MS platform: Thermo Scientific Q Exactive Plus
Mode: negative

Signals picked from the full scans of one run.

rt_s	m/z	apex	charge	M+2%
261	274.039	8.3e4	1	-
262	207.033	1.2e5	1	-
262	317.034	1.1e5	1	-
262	211.061	9.0e4	-	-
263	675.199	2.7e5	1	10
264	229.156	6.3e5	1	-
264	245.114	1.9e5	1	-
265	254.067	8.0e5	1	1
265	472.159	6.8e5	1	2
266	415.184	1.5e5	1	-
266	123.045	1.8e5	1	-
268	227.104	5.7e5	1	2
268	259.130	4.2e5	1	-
268	233.103	1.5e5	1	-
268	290.100	1.0e5	-	-
269	189.077	1.7e5	1	-
270	346.162	4.8e5	1	-
270	221.093	2.7e5	1	-
270	360.141	1.8e5	1	-
270	204.030	3.1e5	1	-
270	316.151	1.1e5	-	-
271	164.072	2.6e5	1	-
271	208.062	1.8e5	-	-
271	272.060	1.3e5	1	-
271	393.170	8.4e4	1	13
272	407.172	8.9e5	1	3
272	89.024	8.8e5	-	-
272	271.070	3.2e5	1	-
272	429.154	1.9e5	1	-
272	249.088	1.8e5	1	-
272	116.050	1.5e5	-	-
272	349.013	1.3e5	1	15
272	151.040	8.6e4	-	-
272	357.021	8.2e4	1	-
272	99.045	1.3e5	-	-
272	675.199	1.3e5	1	-
273	230.997	3.4e5	1	4
273	330.167	2.5e5	1	-
274	246.098	2.0e5	1	-
274	243.044	9.5e4	1	-
274	163.040	9.5e4	-	-
274	282.062	5.8e5	1	-
274	228.088	1.1e5	1	-
274	135.045	1.0e5	-	-
274	172.991	9.4e4	-	-
275	286.003	4.2e5	1	4
275	344.146	1.4e5	1	-
276	244.083	3.1e5	1	-
276	263.114	1.0e5	1	-
276	235.109	1.5e5	1	-
277	414.171	1.0e5	1	-
277	265.120	9.4e4	1	-
278	284.125	1.2e5	1	-
278	265.093	1.7e5	1	-
278	243.051	1.7e5	1	-
278	160.041	1.1e5	-	-
280	89.024	8.4e5	-	-
280	258.052	9.7e4	1	-
280	279.099	5.4e5	1	-
281	253.083	2.7e5	1	-
281	241.072	8.1e4	-	-
281	324.023	7.8e5	1	9
281	158.082	6.1e5	1	-
281	291.099	4.0e5	1	-
281	387.019	2.1e5	1	8
281	332.162	1.1e5	1	-
281	216.124	1.0e5	1	-
281	369.029	9.0e4	1	-
281	405.141	8.6e4	1	-
282	302.136	9.2e4	-	-
282	675.199	8.6e4	1	-
283	259.130	5.3e5	1	-
284	186.023	1.5e5	1	-
284	589.226	9.6e4	1	-
285	315.066	1.5e5	1	-
285	190.055	7.5e5	1	4
285	293.115	2.6e5	1	-
286	232.083	4.0e5	1	-
286	222.077	1.4e5	1	-
286	261.088	1.3e5	1	-
286	228.088	1.0e5	1	-
287	247.109	2.9e5	1	-
287	373.173	2.0e5	1	-
287	342.167	8.9e4	1	-
288	1041.356	2.6e5	1	14
288	249.088	9.2e4	1	-
289	316.188	8.6e4	-	-
289	229.156	4.0e5	1	-
289	577.135	1.5e5	1	-
289	301.065	1.2e5	1	-
290	172.098	1.2e5	-	-
290	567.277	9.1e4	1	-
290	284.075	8.0e4	-	-
291	138.020	5.9e5	1	-
291	94.030	5.0e5	1	-
291	282.073	8.4e4	-	-
292	189.077	3.2e5	1	-
292	261.008	2.8e5	1	4
292	232.119	2.0e5	1	-
292	360.141	2.0e5	1	-
